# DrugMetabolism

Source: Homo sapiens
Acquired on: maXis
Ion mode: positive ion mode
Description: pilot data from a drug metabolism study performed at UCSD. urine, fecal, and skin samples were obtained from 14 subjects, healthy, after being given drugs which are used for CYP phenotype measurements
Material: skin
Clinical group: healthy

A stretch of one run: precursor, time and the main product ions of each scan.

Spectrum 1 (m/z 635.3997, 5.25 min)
(83.0787 : 1)
(89.0552 : 4)
(146.0900 : 2)
(177.1133 : 2)
(210.1134 : 2)
(265.1434 : 1)
(283.2603 : 16)
(284.2654 : 2)
(309.1684 : 1)
(342.3458 : 1)
(344.3754 : 1)
(347.1628 : 1)
(360.1660 : 1)
(380.2835 : 1)
(447.3026 : 1)
(606.8894 : 1)
(632.4297 : 2)
(632.9163 : 4)
(633.0803 : 1)
(633.4532 : 27)
(635.3988 : 100)

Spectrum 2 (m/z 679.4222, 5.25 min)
(102.0624 : 1)
(133.0840 : 1)
(146.0965 : 1)
(177.1072 : 1)
(221.1346 : 1)
(283.2697 : 1)
(337.1025 : 6)
(338.1115 : 2)
(365.1378 : 13)
(366.1374 : 2)
(367.1486 : 1)
(677.3304 : 1)
(677.4807 : 100)
(679.4242 : 8)

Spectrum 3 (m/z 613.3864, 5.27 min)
(89.0565 : 3)
(117.0856 : 2)
(131.0697 : 1)
(133.0825 : 5)
(134.0875 : 1)
(177.1077 : 3)
(221.1378 : 1)
(243.1519 : 1)
(279.2386 : 1)
(283.2625 : 8)
(284.2672 : 2)
(285.2786 : 1)
(305.8428 : 1)
(337.1025 : 1)
(377.2130 : 1)
(447.1311 : 1)
(610.3672 : 1)
(610.9091 : 3)
(611.3506 : 2)
(611.4094 : 7)
(611.4661 : 3)
(613.3860 : 100)

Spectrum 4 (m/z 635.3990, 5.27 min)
(283.2640 : 3)
(632.9141 : 1)
(633.3043 : 1)
(633.3720 : 1)
(633.4549 : 100)
(635.3981 : 23)

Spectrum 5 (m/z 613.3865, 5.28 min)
(89.0541 : 4)
(124.0773 : 2)
(133.0853 : 7)
(177.1086 : 2)
(283.2617 : 6)
(284.2701 : 3)
(307.1771 : 2)
(317.1707 : 2)
(329.2421 : 1)
(329.3083 : 2)
(330.3061 : 2)
(333.1908 : 2)
(415.2558 : 2)
(419.3438 : 2)
(587.3344 : 2)
(593.9885 : 1)
(610.3531 : 2)
(610.9076 : 2)
(611.3710 : 2)
(611.4041 : 5)
(611.4705 : 4)
(613.3864 : 100)

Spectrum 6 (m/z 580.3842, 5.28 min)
(89.0555 : 9)
(133.0812 : 24)
(166.0900 : 26)
(177.1102 : 22)
(180.9862 : 22)
(216.9846 : 9)
(221.1352 : 11)
(235.0006 : 23)
(262.9947 : 45)
(283.2646 : 100)
(284.2664 : 25)
(319.0594 : 26)
(375.1236 : 14)
(393.1344 : 10)
(449.1962 : 33)
(450.1862 : 12)
(478.8218 : 13)
(501.3714 : 14)
(567.4354 : 11)
(577.3440 : 19)
(577.4140 : 14)
(578.6620 : 9)

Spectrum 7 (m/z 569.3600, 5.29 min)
(89.0541 : 1)
(133.0820 : 4)
(144.0749 : 1)
(147.0566 : 1)
(166.0846 : 1)
(168.1049 : 1)
(175.1319 : 1)
(177.1095 : 2)
(186.1198 : 1)
(210.1186 : 1)
(283.2628 : 11)
(284.2687 : 3)
(285.2857 : 1)
(555.6353 : 1)
(558.6080 : 1)
(559.4071 : 1)
(566.3839 : 1)
(566.8741 : 2)
(567.3132 : 1)
(567.3721 : 3)
(567.4419 : 2)
(569.3593 : 100)

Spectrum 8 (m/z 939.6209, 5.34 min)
(89.0550 : 1)
(177.1037 : 1)
(203.1667 : 1)
(283.2636 : 2)
(284.2645 : 1)
(315.0912 : 1)
(479.3428 : 1)
(601.3148 : 7)
(602.3217 : 2)
(891.5045 : 1)
(925.3497 : 1)
(927.0548 : 1)
(935.5853 : 1)
(935.6650 : 2)
(936.6689 : 2)
(937.0587 : 1)
(937.3203 : 1)
(937.4673 : 1)
(937.5568 : 1)
(937.6209 : 1)
(938.0540 : 2)
(939.6220 : 100)

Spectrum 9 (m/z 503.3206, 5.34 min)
(122.1049 : 3)
(133.0786 : 2)
(149.0847 : 2)
(154.1277 : 2)
(161.0926 : 2)
(210.1220 : 2)
(223.1208 : 2)
(241.9750 : 3)
(283.2622 : 7)
(303.2000 : 2)
(312.2507 : 2)
(319.2383 : 2)
(377.2242 : 2)
(387.3046 : 2)
(425.3503 : 2)
(471.3268 : 4)
(473.7753 : 2)
(483.3876 : 2)
(500.3805 : 4)
(501.2961 : 7)
(501.3763 : 57)
(503.3175 : 100)

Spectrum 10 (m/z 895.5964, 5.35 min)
(124.0773 : 1)
(133.0805 : 1)
(146.0905 : 1)
(276.1555 : 1)
(283.2627 : 2)
(284.2687 : 1)
(364.2657 : 1)
(415.2527 : 1)
(435.2129 : 1)
(550.3193 : 1)
(636.8655 : 1)
(891.5948 : 1)
(891.6375 : 1)
(891.7484 : 1)
(892.5775 : 2)
(892.6594 : 1)
(893.0718 : 2)
(893.2753 : 1)
(893.5530 : 2)
(893.6080 : 2)
(894.0389 : 4)
(895.5953 : 100)

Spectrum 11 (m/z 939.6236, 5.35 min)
(133.0807 : 1)
(283.2649 : 2)
(284.2661 : 2)
(479.3392 : 1)
(494.1268 : 1)
(510.3524 : 1)
(601.3144 : 2)
(894.5759 : 2)
(927.1161 : 1)
(935.6204 : 1)
(935.6934 : 2)
(935.8795 : 1)
(936.0753 : 2)
(936.5253 : 1)
(936.5913 : 2)
(936.6460 : 2)
(937.0639 : 1)
(937.4058 : 1)
(937.5533 : 2)
(937.6073 : 1)
(938.0733 : 2)
(939.6207 : 100)

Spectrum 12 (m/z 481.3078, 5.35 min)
(122.0724 : 5)
(154.0816 : 4)
(155.1006 : 6)
(178.9838 : 4)
(195.0720 : 5)
(207.0913 : 10)
(279.2834 : 4)
(283.2601 : 7)
(297.1335 : 4)
(315.1798 : 4)
(318.2800 : 4)
(328.1256 : 4)
(422.3381 : 4)
(443.3510 : 4)
(461.3705 : 10)
(462.3271 : 5)
(469.3409 : 5)
(479.2628 : 27)
(479.3019 : 16)
(479.3284 : 17)
(479.4013 : 4)
(481.3090 : 100)

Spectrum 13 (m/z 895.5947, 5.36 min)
(89.0505 : 1)
(133.0808 : 2)
(199.1248 : 1)
(210.1127 : 1)
(309.2677 : 1)
(487.3330 : 1)
(552.3242 : 2)
(560.2996 : 1)
(589.3062 : 1)
(639.3524 : 2)
(764.1752 : 1)
(891.5613 : 3)
(891.6265 : 3)
(892.3253 : 1)
(892.5790 : 3)
(892.6755 : 1)
(893.0489 : 2)
(893.5107 : 2)
(893.5761 : 2)
(893.7697 : 1)
(894.0421 : 4)
(895.5956 : 100)

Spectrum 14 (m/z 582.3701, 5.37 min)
(135.1090 : 3)
(155.1013 : 3)
(206.0637 : 3)
(217.1047 : 3)
(267.1628 : 7)
(309.2778 : 7)
(310.2784 : 3)
(311.2912 : 3)
(337.0934 : 3)
(381.2525 : 3)
(397.7813 : 3)
(486.3199 : 3)
(499.4949 : 3)
(501.3871 : 7)
(502.3813 : 6)
(545.2527 : 3)
(558.0112 : 4)
(563.5210 : 3)
(579.3824 : 5)
(580.3543 : 8)
(580.4288 : 3)
(582.3718 : 100)

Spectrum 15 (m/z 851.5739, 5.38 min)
(133.0830 : 2)
(166.0878 : 3)
(177.0945 : 2)
(276.1617 : 2)
(309.1204 : 2)
(335.2242 : 4)
(475.3343 : 2)
(559.3069 : 2)
(783.0033 : 2)
(784.2839 : 2)
(839.3175 : 2)
(840.0401 : 2)
(847.5754 : 4)
(848.5458 : 3)
(848.9977 : 2)
(849.0427 : 5)
(849.2615 : 3)
(849.5498 : 8)
(849.5900 : 7)
(849.6650 : 2)
(850.0265 : 5)
(851.5689 : 100)

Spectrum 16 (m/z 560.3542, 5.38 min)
(115.0716 : 9)
(121.0972 : 11)
(137.0992 : 10)
(145.1032 : 5)
(165.0829 : 5)
(166.0939 : 6)
(188.1003 : 5)
(233.1736 : 7)
(249.1526 : 8)
(283.1514 : 5)
(293.1719 : 5)
(298.1629 : 5)
(309.2787 : 18)
(439.3426 : 7)
(451.9778 : 6)
(507.4094 : 8)
(540.3849 : 5)
(557.3137 : 5)
(557.3986 : 11)
(558.3541 : 11)
(558.6711 : 18)
(560.3571 : 100)

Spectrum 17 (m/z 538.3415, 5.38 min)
(89.0537 : 5)
(101.0538 : 7)
(133.0774 : 4)
(144.0715 : 3)
(159.1132 : 2)
(177.1123 : 2)
(254.1334 : 3)
(299.3019 : 2)
(306.1773 : 2)
(309.2816 : 8)
(313.2553 : 2)
(324.3802 : 2)
(357.0695 : 3)
(371.1079 : 4)
(457.3497 : 100)
(458.3583 : 29)
(459.3613 : 7)
(527.3566 : 3)
(535.2469 : 2)
(535.3560 : 7)
(535.8587 : 3)
(538.3386 : 73)

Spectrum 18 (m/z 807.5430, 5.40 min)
(89.0567 : 8)
(124.0771 : 7)
(133.0836 : 12)
(168.1016 : 8)
(295.2311 : 7)
(337.1011 : 7)
(366.1339 : 9)
(491.3036 : 7)
(493.3322 : 8)
(494.2585 : 8)
(494.3530 : 10)
(525.3857 : 9)
(576.3578 : 6)
(783.6707 : 7)
(803.5604 : 11)
(804.5101 : 35)
(805.0200 : 24)
(805.2873 : 7)
(805.5188 : 26)
(805.5670 : 11)
(805.9957 : 15)
(807.5434 : 100)

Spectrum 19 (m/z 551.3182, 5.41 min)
(123.1171 : 1)
(189.1089 : 1)
(203.1475 : 1)
(207.7888 : 1)
(230.9699 : 1)
(297.2819 : 2)
(298.3479 : 1)
(338.1138 : 2)
(349.1600 : 1)
(449.2477 : 2)
(451.2665 : 1)
(477.2425 : 3)
(495.2641 : 1)
(496.2608 : 1)
(537.4229 : 1)
(540.6312 : 1)
(543.6022 : 1)
(548.3613 : 2)
(549.1866 : 1)
(549.3029 : 9)
(549.3873 : 6)
(551.3202 : 100)

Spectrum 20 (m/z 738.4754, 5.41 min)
(131.0802 : 1)
(133.0843 : 1)
(144.0736 : 4)
(221.1367 : 3)
(254.1344 : 1)
(280.1619 : 1)
(281.1814 : 2)
(283.1171 : 2)
(283.2629 : 4)
(312.7094 : 2)
(337.0973 : 2)
(365.1396 : 2)
(425.3104 : 2)
(443.3031 : 2)
(727.9804 : 2)
(728.4835 : 3)
(735.3821 : 2)
(735.5280 : 10)
(735.9895 : 3)
(736.4075 : 5)
(736.5189 : 6)
(738.4741 : 100)

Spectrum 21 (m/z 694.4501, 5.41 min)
(133.0818 : 7)
(191.1041 : 4)
(265.1637 : 3)
(283.2610 : 10)
(337.1075 : 9)
(383.2733 : 3)
(399.1954 : 4)
(399.2245 : 4)
(485.2996 : 5)
(514.4544 : 7)
(552.3055 : 5)
(569.9045 : 3)
(571.4192 : 5)
(691.3463 : 4)
(691.4331 : 11)
(691.4893 : 18)
(691.9632 : 8)
(692.3752 : 14)
(692.4957 : 15)
(692.5624 : 4)
(692.8787 : 8)
(694.4539 : 100)

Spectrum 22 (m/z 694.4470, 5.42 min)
(133.0813 : 1)
(144.0713 : 2)
(155.0953 : 1)
(169.0897 : 1)
(199.1325 : 2)
(221.1379 : 2)
(311.2575 : 1)
(313.2992 : 1)
(328.2806 : 1)
(337.1036 : 3)
(501.3394 : 1)
(683.9633 : 2)
(691.0889 : 2)
(691.3644 : 5)
(691.4360 : 5)
(691.5016 : 16)
(691.9665 : 4)
(692.3664 : 9)
(692.4937 : 9)
(692.8752 : 1)
(692.9182 : 1)
(694.4481 : 100)

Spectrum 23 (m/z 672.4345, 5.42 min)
(89.0549 : 4)
(133.0832 : 10)
(166.0886 : 4)
(177.1136 : 5)
(197.0970 : 3)
(221.1591 : 3)
(265.1606 : 3)
(283.2628 : 3)
(527.2922 : 3)
(587.2371 : 3)
(643.5353 : 2)
(653.4613 : 3)
(661.4418 : 2)
(669.3777 : 3)
(669.4239 : 3)
(669.4666 : 3)
(669.9531 : 3)
(670.1448 : 3)
(670.3737 : 2)
(670.4491 : 6)
(670.8657 : 6)
(672.4329 : 100)

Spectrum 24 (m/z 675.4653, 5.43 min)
(89.0533 : 2)
(124.0771 : 3)
(149.1278 : 2)
(155.0951 : 3)
(177.1105 : 2)
(277.2150 : 2)
(337.1021 : 16)
(338.1061 : 3)
(338.2292 : 2)
(360.2443 : 2)
(365.1369 : 25)
(366.1382 : 3)
(375.1745 : 2)
(593.5379 : 2)
(650.8766 : 2)
(671.4792 : 2)
(672.3279 : 2)
(672.4348 : 100)
(672.9349 : 69)
(673.4390 : 37)
(673.9369 : 11)
(675.4678 : 49)

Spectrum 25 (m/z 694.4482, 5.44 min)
(133.0839 : 2)
(177.1121 : 2)
(211.1044 : 1)
(221.1321 : 1)
(232.1382 : 1)
(263.1356 : 1)
(300.2321 : 2)
(337.1082 : 6)
(338.1053 : 1)
(507.3773 : 1)
(529.3675 : 1)
(571.8425 : 1)
(631.3771 : 1)
(683.4584 : 2)
(691.3668 : 10)
(691.4973 : 74)
(691.6122 : 1)
(691.9632 : 7)
(692.3749 : 5)
(692.5000 : 36)
(692.5748 : 2)
(694.4467 : 100)

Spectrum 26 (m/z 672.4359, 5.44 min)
(89.0555 : 1)
(89.0632 : 1)
(133.0851 : 4)
(149.0647 : 1)
(177.1103 : 4)
(221.1416 : 3)
(232.1258 : 2)
(523.3425 : 1)
(575.3955 : 1)
(589.4271 : 1)
(603.3207 : 1)
(651.6226 : 2)
(654.6068 : 1)
(661.4435 : 1)
(661.9416 : 1)
(669.4224 : 2)
(669.5174 : 3)
(669.9585 : 8)
(670.3588 : 4)
(670.4626 : 5)
(670.8607 : 3)
(672.4359 : 100)

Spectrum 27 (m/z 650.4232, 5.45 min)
(89.0567 : 3)
(117.0861 : 1)
(133.0836 : 4)
(144.0733 : 1)
(166.0856 : 1)
(177.1093 : 3)
(210.1163 : 1)
(322.2431 : 2)
(337.0324 : 1)
(337.1058 : 30)
(338.1093 : 6)
(339.1102 : 1)
(527.3958 : 2)
(639.4286 : 3)
(639.9379 : 1)
(647.3417 : 77)
(647.4709 : 79)
(647.9382 : 4)
(648.3452 : 28)
(648.4728 : 35)
(648.8566 : 1)
(650.4219 : 100)

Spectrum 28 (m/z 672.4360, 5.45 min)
(89.0555 : 2)
(166.0865 : 3)
(177.1080 : 4)
(221.1383 : 2)
(313.2701 : 3)
(343.3093 : 2)
(514.7840 : 2)
(589.4007 : 2)
(589.4318 : 3)
(590.4332 : 5)
(615.4368 : 2)
(628.9009 : 4)
(639.4221 : 2)
(661.4427 : 4)
(669.4673 : 3)
(669.5189 : 2)
(669.9610 : 5)
(670.3002 : 3)
(670.4044 : 2)
(670.4648 : 4)
(670.8755 : 4)
(672.4378 : 100)

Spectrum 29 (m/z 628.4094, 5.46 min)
(89.0550 : 1)
(108.0789 : 1)
(133.0829 : 3)
(166.0900 : 1)
(177.1106 : 2)
(188.1015 : 1)
(221.1371 : 1)
(232.1218 : 1)
(343.3192 : 1)
(357.3335 : 1)
(415.2562 : 1)
(545.4037 : 12)
(546.4036 : 5)
(617.9178 : 2)
(625.0304 : 1)
(625.4841 : 2)
(625.9346 : 3)
(626.3348 : 1)
(626.3810 : 2)
(626.4319 : 3)
(626.8922 : 1)
(628.4092 : 100)

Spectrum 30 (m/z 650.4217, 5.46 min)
(99.1130 : 1)
(337.1049 : 35)
(338.1089 : 5)
(339.1091 : 1)
(527.3893 : 2)
(639.4221 : 1)
(647.3417 : 100)
(647.4706 : 61)
(647.6769 : 2)
(647.9398 : 2)
(648.1855 : 1)
(648.3444 : 40)
(648.4744 : 24)
(648.8685 : 1)
(650.4215 : 38)

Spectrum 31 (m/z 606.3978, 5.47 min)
(133.0814 : 2)
(177.1099 : 3)
(199.1240 : 1)
(523.4202 : 2)
(603.3134 : 24)
(603.4446 : 100)
(603.9179 : 2)
(604.3170 : 9)
(604.4481 : 35)
(606.3951 : 63)

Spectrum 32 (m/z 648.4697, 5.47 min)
(144.0730 : 5)
(155.0694 : 3)
(287.1390 : 3)
(337.1059 : 100)
(337.2046 : 3)
(338.0739 : 4)
(338.1088 : 12)
(339.1343 : 3)
(347.1887 : 4)
(411.3137 : 3)
(439.2490 : 3)
(527.3903 : 12)
(567.4451 : 3)
(602.0384 : 3)
(606.3279 : 3)
(612.4237 : 3)
(615.4707 : 4)
(626.3214 : 3)
(645.3886 : 5)
(645.4540 : 6)
(646.8615 : 4)
(648.4700 : 72)

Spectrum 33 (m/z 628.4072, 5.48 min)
(133.0825 : 5)
(188.1008 : 3)
(291.2159 : 2)
(298.1778 : 2)
(309.1427 : 2)
(325.2053 : 2)
(347.1070 : 2)
(395.2986 : 2)
(545.4026 : 34)
(545.4775 : 2)
(546.4037 : 11)
(547.4088 : 2)
(617.4308 : 3)
(625.0403 : 4)
(625.4172 : 2)
(625.4963 : 2)
(625.9309 : 3)
(626.3358 : 4)
(626.4326 : 5)
(626.4921 : 2)
(626.8529 : 3)
(628.4097 : 100)

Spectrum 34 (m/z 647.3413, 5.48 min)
(166.0893 : 1)
(171.0908 : 1)
(209.1959 : 1)
(217.1054 : 1)
(249.1884 : 2)
(277.1059 : 2)
(337.1050 : 20)
(353.2326 : 1)
(372.2509 : 1)
(397.2372 : 1)
(439.3416 : 1)
(458.3754 : 1)
(527.3982 : 3)
(543.3888 : 2)
(593.2631 : 1)
(643.4402 : 1)
(643.5737 : 1)
(644.3495 : 1)
(644.4393 : 2)
(645.3929 : 2)
(645.4351 : 5)
(647.3406 : 100)

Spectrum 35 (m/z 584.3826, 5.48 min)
(80.0476 : 1)
(87.0393 : 1)
(89.0558 : 2)
(108.0842 : 1)
(133.0800 : 3)
(175.0953 : 2)
(177.1115 : 2)
(221.1366 : 2)
(232.1275 : 2)
(461.2630 : 3)
(485.3496 : 1)
(501.3821 : 7)
(502.3843 : 2)
(547.3503 : 2)
(558.0092 : 3)
(581.3997 : 1)
(581.4607 : 2)
(581.9117 : 3)
(582.3666 : 3)
(582.3995 : 3)
(582.8749 : 3)
(584.3812 : 100)

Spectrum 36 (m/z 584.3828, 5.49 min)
(85.0989 : 1)
(89.0532 : 1)
(133.0805 : 3)
(166.0876 : 1)
(177.1094 : 3)
(221.1347 : 1)
(333.1684 : 1)
(354.2272 : 1)
(377.2148 : 1)
(415.2638 : 1)
(461.2699 : 1)
(501.3875 : 3)
(502.3705 : 1)
(558.0113 : 2)
(573.3881 : 3)
(573.8866 : 1)
(581.3800 : 1)
(581.4385 : 1)
(581.9056 : 3)
(582.3633 : 1)
(582.4041 : 2)
(584.3817 : 100)

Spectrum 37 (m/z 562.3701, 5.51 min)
(89.0562 : 2)
(133.0821 : 4)
(166.0838 : 2)
(207.0997 : 4)
(207.1351 : 15)
(227.1268 : 2)
(249.1436 : 4)
(251.1234 : 4)
(265.2522 : 8)
(266.1482 : 2)
(267.1565 : 4)
(282.2809 : 3)
(283.2648 : 2)
(298.1384 : 6)
(309.2840 : 2)
(409.2590 : 2)
(484.3782 : 2)
(559.3556 : 2)
(559.4171 : 25)
(560.4160 : 6)
(560.8696 : 2)
(562.3691 : 100)

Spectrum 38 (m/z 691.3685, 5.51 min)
(125.1284 : 1)
(163.0785 : 1)
(166.0753 : 1)
(169.0294 : 1)
(177.1062 : 1)
(221.1048 : 1)
(338.1010 : 2)
(524.3560 : 1)
(547.2724 : 1)
(571.4161 : 6)
(572.4272 : 1)
(599.4200 : 1)
(611.4753 : 1)
(687.3815 : 1)
(687.4655 : 1)
(688.4511 : 1)
(688.4934 : 1)
(688.9355 : 1)
(688.9897 : 1)
(689.3960 : 1)
(689.5062 : 4)
(691.3665 : 100)

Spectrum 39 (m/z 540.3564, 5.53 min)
(89.0557 : 3)
(131.0661 : 1)
(162.1303 : 1)
(165.0764 : 1)
(166.0861 : 3)
(167.1416 : 1)
(175.0981 : 2)
(215.1263 : 3)
(225.1018 : 1)
(242.0791 : 2)
(281.2265 : 2)
(327.2045 : 2)
(497.2831 : 7)
(498.2820 : 3)
(499.2922 : 1)
(529.3658 : 2)
(537.3777 : 4)
(537.4242 : 2)
(537.5261 : 2)
(538.3613 : 4)
(538.8441 : 2)
(540.3575 : 100)

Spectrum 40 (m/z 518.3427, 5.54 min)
(213.1068 : 1)
(223.0964 : 1)
(232.1270 : 2)
(233.0814 : 2)
(254.1517 : 1)
(269.0980 : 1)
(285.1818 : 1)
(309.2832 : 2)
(313.2758 : 1)
(364.1880 : 2)
(373.2053 : 1)
(450.0463 : 1)
(475.3027 : 2)
(501.3438 : 1)
(505.3358 : 2)
(507.4391 : 2)
(507.8654 : 1)
(515.2535 : 1)
(515.3044 : 2)
(515.3892 : 5)
(516.3443 : 12)
(518.3439 : 100)

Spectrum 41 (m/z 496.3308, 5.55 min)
(133.0829 : 1)
(144.0738 : 1)
(183.1720 : 2)
(188.1009 : 1)
(215.1293 : 1)
(243.1502 : 2)
(277.2158 : 1)
(294.1968 : 1)
(295.2248 : 2)
(331.2628 : 1)
(340.2700 : 1)
(379.2639 : 1)
(441.2126 : 2)
(442.2213 : 1)
(447.3168 : 1)
(476.3397 : 1)
(481.2440 : 2)
(481.2674 : 1)
(493.2472 : 2)
(494.3629 : 2)
(494.5690 : 1)
(496.3284 : 100)

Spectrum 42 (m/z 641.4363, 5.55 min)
(186.1212 : 2)
(247.2124 : 2)
(271.0927 : 2)
(277.1707 : 2)
(305.1254 : 2)
(313.2758 : 3)
(325.1992 : 8)
(337.1007 : 8)
(339.1120 : 2)
(360.2445 : 2)
(389.2541 : 2)
(553.4055 : 2)
(563.2555 : 2)
(607.4177 : 3)
(637.4916 : 3)
(638.3688 : 4)
(638.4378 : 3)
(639.2471 : 2)
(639.3751 : 4)
(639.4453 : 2)
(639.4958 : 4)
(641.4361 : 100)

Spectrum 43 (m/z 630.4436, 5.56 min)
(81.0269 : 18)
(81.0645 : 13)
(115.0722 : 17)
(117.0877 : 100)
(175.1304 : 38)
(185.1161 : 12)
(186.1222 : 72)
(206.1378 : 12)
(215.1441 : 53)
(233.1724 : 21)
(244.1621 : 58)
(273.1849 : 40)
(389.2507 : 24)
(429.2899 : 15)
(439.3605 : 13)
(561.3639 : 17)
(621.4113 : 12)
(627.3861 : 20)
(627.4409 : 25)
(628.4229 : 12)
(628.4609 : 18)
(630.4479 : 13)

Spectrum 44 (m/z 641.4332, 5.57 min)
(149.0555 : 2)
(244.1716 : 3)
(273.1930 : 4)
(287.2047 : 2)
(297.1041 : 3)
(311.2301 : 2)
(311.2858 : 3)
(317.1697 : 3)
(325.2016 : 7)
(337.0995 : 8)
(337.1347 : 3)
(391.3164 : 2)
(447.2943 : 6)
(505.3355 : 2)
(638.4266 : 3)
(638.4839 : 2)
(639.3792 : 3)
(639.4506 : 5)
(639.5306 : 3)
(639.5876 : 5)
(639.8841 : 3)
(641.4374 : 100)

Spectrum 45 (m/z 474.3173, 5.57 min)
(97.0968 : 7)
(125.0939 : 6)
(133.0816 : 5)
(143.1031 : 6)
(217.1417 : 25)
(239.2370 : 9)
(251.0477 : 10)
(307.1108 : 19)
(308.1099 : 4)
(313.2789 : 39)
(314.2794 : 9)
(363.1696 : 36)
(364.1743 : 20)
(412.3162 : 5)
(419.2430 : 15)
(420.2370 : 9)
(455.3727 : 54)
(456.3805 : 20)
(457.3660 : 13)
(471.3204 : 5)
(471.3647 : 8)
(474.3166 : 100)

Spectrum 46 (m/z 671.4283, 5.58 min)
(81.0252 : 2)
(177.1124 : 1)
(211.1240 : 2)
(217.1562 : 1)
(227.1537 : 1)
(311.2907 : 8)
(376.3408 : 1)
(394.2818 : 1)
(395.2647 : 1)
(445.2325 : 1)
(465.3941 : 1)
(577.3087 : 1)
(589.4302 : 2)
(665.8543 : 1)
(667.5222 : 2)
(667.7867 : 2)
(668.4731 : 5)
(668.5199 : 4)
(668.9553 : 3)
(669.3156 : 2)
(669.4516 : 7)
(671.4270 : 100)

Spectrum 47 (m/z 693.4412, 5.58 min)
(89.0468 : 6)
(113.0556 : 6)
(139.0996 : 5)
(207.1339 : 5)
(210.1113 : 7)
(257.0277 : 6)
(307.2233 : 5)
(311.3020 : 6)
(337.1060 : 13)
(391.9570 : 5)
(482.2956 : 6)
(541.3693 : 5)
(568.2930 : 5)
(680.2382 : 8)
(689.4731 : 7)
(689.5220 : 5)
(690.4519 : 19)
(690.5221 : 10)
(691.3627 : 18)
(691.4715 : 23)
(691.5200 : 17)
(693.4366 : 100)

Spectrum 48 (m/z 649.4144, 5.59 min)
(117.0825 : 2)
(145.1064 : 1)
(177.1201 : 1)
(237.1159 : 1)
(311.2929 : 4)
(312.2989 : 1)
(336.2090 : 1)
(337.1050 : 68)
(338.1079 : 8)
(351.2161 : 1)
(425.3684 : 2)
(483.3683 : 1)
(585.2910 : 1)
(606.2846 : 1)
(638.4351 : 2)
(645.4471 : 1)
(646.3656 : 1)
(646.4286 : 2)
(646.9312 : 3)
(647.4097 : 4)
(647.4485 : 6)
(649.4134 : 100)

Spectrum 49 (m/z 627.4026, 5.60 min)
(87.0374 : 2)
(89.0554 : 2)
(101.0909 : 1)
(115.0717 : 4)
(137.0967 : 1)
(173.1158 : 2)
(175.1315 : 2)
(185.1147 : 5)
(186.1224 : 2)
(221.1409 : 2)
(311.2947 : 7)
(312.2971 : 4)
(439.3575 : 2)
(616.4197 : 1)
(624.0316 : 14)
(624.4819 : 3)
(624.9235 : 2)
(625.0368 : 4)
(625.3105 : 1)
(625.4331 : 4)
(625.4753 : 2)
(627.4011 : 100)

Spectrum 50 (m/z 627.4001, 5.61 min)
(115.0726 : 1)
(133.0830 : 2)
(173.0733 : 1)
(185.1132 : 6)
(231.1580 : 2)
(243.1581 : 2)
(272.1772 : 1)
(311.2949 : 7)
(329.1879 : 1)
(439.3554 : 1)
(477.9966 : 1)
(542.0054 : 2)
(616.4077 : 1)
(623.0261 : 1)
(624.0326 : 19)
(624.3730 : 3)
(624.4183 : 1)
(624.9243 : 3)
(625.0383 : 5)
(625.4264 : 6)
(625.5165 : 1)
(627.4014 : 100)

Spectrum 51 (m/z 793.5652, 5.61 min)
(95.0053 : 1)
(184.0722 : 4)
(217.1034 : 3)
(269.1508 : 2)
(293.2062 : 1)
(337.1013 : 4)
(423.2316 : 1)
(483.3489 : 1)
(499.3283 : 1)
(613.7360 : 2)
(628.4628 : 1)
(711.4830 : 2)
(789.5615 : 3)
(790.4485 : 1)
(790.5170 : 3)
(790.5663 : 3)
(791.0187 : 2)
(791.4789 : 2)
(791.5172 : 2)
(791.5698 : 5)
(791.7976 : 1)
(793.5640 : 100)

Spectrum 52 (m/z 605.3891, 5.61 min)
(105.0303 : 1)
(133.0837 : 1)
(177.1103 : 2)
(178.1040 : 1)
(237.1046 : 1)
(243.1608 : 1)
(268.1781 : 1)
(283.2657 : 1)
(311.2935 : 9)
(312.2953 : 3)
(365.1392 : 4)
(411.3638 : 1)
(439.2469 : 1)
(451.2886 : 1)
(453.2206 : 1)
(455.3464 : 1)
(551.2966 : 1)
(602.4155 : 2)
(602.9006 : 3)
(603.3828 : 2)
(603.4642 : 1)
(605.3867 : 100)

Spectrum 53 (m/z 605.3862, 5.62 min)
(87.0384 : 1)
(89.0527 : 1)
(95.0821 : 1)
(133.0800 : 1)
(166.0824 : 1)
(193.1073 : 1)
(217.1026 : 1)
(274.1861 : 1)
(276.1516 : 1)
(311.2978 : 6)
(312.2971 : 1)
(337.1065 : 2)
(365.1378 : 3)
(443.3780 : 1)
(594.9037 : 1)
(602.4341 : 1)
(602.4775 : 1)
(602.9033 : 3)
(603.3357 : 1)
(603.4355 : 2)
(603.5385 : 1)
(605.3882 : 100)

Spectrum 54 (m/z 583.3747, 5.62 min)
(87.0390 : 1)
(101.0567 : 2)
(102.0500 : 1)
(109.0987 : 1)
(117.0853 : 2)
(133.0842 : 1)
(177.1122 : 1)
(244.9168 : 1)
(245.2235 : 1)
(267.1545 : 1)
(311.2958 : 11)
(312.3050 : 2)
(313.3010 : 1)
(483.3347 : 1)
(553.7307 : 1)
(572.8904 : 2)
(580.3447 : 1)
(580.4476 : 1)
(580.7083 : 1)
(581.3271 : 5)
(581.4097 : 3)
(583.3745 : 100)

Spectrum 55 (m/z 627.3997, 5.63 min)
(185.1153 : 10)
(214.1393 : 7)
(215.1490 : 5)
(243.1576 : 5)
(284.1962 : 4)
(311.2895 : 7)
(315.0897 : 6)
(332.2422 : 5)
(355.0721 : 4)
(368.6588 : 5)
(369.8100 : 5)
(409.3510 : 6)
(466.0336 : 5)
(479.9737 : 5)
(607.3651 : 5)
(623.0274 : 6)
(624.0350 : 100)
(624.4659 : 5)
(625.0414 : 15)
(625.1699 : 5)
(625.4309 : 18)
(627.3970 : 54)

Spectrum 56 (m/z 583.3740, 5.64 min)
(89.0552 : 1)
(127.0742 : 1)
(228.1781 : 1)
(266.1571 : 1)
(288.2315 : 1)
(311.2931 : 8)
(312.2916 : 1)
(313.1697 : 1)
(427.2923 : 1)
(475.9994 : 1)
(543.3043 : 1)
(543.7278 : 1)
(557.2792 : 1)
(558.0186 : 2)
(560.9227 : 1)
(566.4058 : 1)
(580.6564 : 1)
(580.7033 : 1)
(580.8909 : 2)
(581.0065 : 1)
(581.3992 : 3)
(583.3751 : 100)

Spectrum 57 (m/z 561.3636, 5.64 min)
(118.0925 : 1)
(125.0642 : 1)
(133.0805 : 1)
(147.0793 : 1)
(155.0931 : 1)
(193.1445 : 1)
(209.1306 : 1)
(251.1261 : 1)
(282.2744 : 1)
(291.1903 : 1)
(309.2150 : 1)
(311.2963 : 14)
(312.2987 : 2)
(312.3525 : 1)
(377.2016 : 1)
(503.4103 : 1)
(558.4016 : 2)
(559.3294 : 1)
(559.3554 : 1)
(559.4000 : 1)
(559.4657 : 1)
(561.3610 : 100)

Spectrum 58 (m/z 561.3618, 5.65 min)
(85.0918 : 1)
(194.0757 : 1)
(211.0042 : 1)
(225.1310 : 1)
(237.1883 : 1)
(262.2611 : 1)
(281.1436 : 1)
(311.2952 : 5)
(312.2960 : 1)
(323.2194 : 1)
(349.2838 : 1)
(385.3628 : 1)
(414.3085 : 1)
(423.0341 : 1)
(443.4909 : 1)
(549.6718 : 1)
(550.8675 : 1)
(557.3127 : 1)
(558.4121 : 1)
(559.2779 : 1)
(559.4177 : 1)
(561.3621 : 100)

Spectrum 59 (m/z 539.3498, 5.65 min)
(89.0554 : 1)
(99.0436 : 1)
(151.0812 : 1)
(166.1227 : 1)
(181.1962 : 1)
(209.2308 : 1)
(251.2005 : 1)
(297.1222 : 1)
(307.1808 : 1)
(311.2920 : 9)
(312.3000 : 3)
(337.1058 : 1)
(436.8103 : 1)
(497.2737 : 1)
(528.3515 : 1)
(536.3951 : 1)
(537.2805 : 1)
(537.3694 : 5)
(537.4092 : 2)
(537.5371 : 1)
(537.6373 : 1)
(539.3490 : 100)

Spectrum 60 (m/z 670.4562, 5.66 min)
(215.1423 : 3)
(227.1280 : 3)
(233.0768 : 2)
(251.0529 : 2)
(289.1643 : 2)
(291.2106 : 2)
(311.2899 : 2)
(325.8895 : 2)
(337.1081 : 3)
(357.1650 : 2)
(365.1383 : 5)
(366.1422 : 4)
(367.1843 : 3)
(667.3878 : 2)
(667.4485 : 9)
(667.5045 : 9)
(667.9738 : 4)
(668.1259 : 4)
(668.4133 : 2)
(668.4559 : 3)
(668.4930 : 3)
(670.4536 : 100)

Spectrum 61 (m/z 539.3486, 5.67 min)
(89.0545 : 2)
(112.1173 : 2)
(217.1906 : 1)
(262.0900 : 2)
(267.2600 : 2)
(277.1432 : 2)
(294.2157 : 2)
(311.2922 : 6)
(312.3034 : 2)
(313.3060 : 2)
(361.9410 : 2)
(441.2196 : 2)
(448.3953 : 2)
(497.2899 : 2)
(509.7030 : 2)
(520.3666 : 2)
(522.0734 : 2)
(523.1870 : 2)
(528.8461 : 3)
(537.3746 : 21)
(537.5411 : 2)
(539.3494 : 100)

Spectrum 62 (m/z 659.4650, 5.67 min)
(81.0272 : 35)
(99.0765 : 28)
(117.0874 : 73)
(157.0953 : 25)
(175.1304 : 35)
(186.1237 : 100)
(215.1470 : 42)
(227.1255 : 45)
(233.1741 : 59)
(235.1613 : 36)
(244.1657 : 27)
(331.2173 : 33)
(383.2107 : 26)
(389.2559 : 47)
(401.2109 : 26)
(402.2192 : 26)
(447.2930 : 36)
(505.3385 : 25)
(639.4465 : 41)
(656.7642 : 33)
(657.3779 : 26)
(657.4766 : 52)

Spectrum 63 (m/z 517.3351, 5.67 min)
(143.1024 : 1)
(177.1104 : 3)
(226.9331 : 2)
(227.1406 : 2)
(235.0868 : 2)
(245.1420 : 2)
(311.2940 : 8)
(312.3008 : 3)
(313.3032 : 1)
(369.3135 : 2)
(475.3245 : 2)
(477.3405 : 2)
(479.3523 : 3)
(497.3828 : 3)
(498.3935 : 2)
(500.7440 : 2)
(505.3130 : 3)
(508.9365 : 2)
(515.2449 : 2)
(515.3300 : 6)
(515.4083 : 5)
(517.3350 : 100)
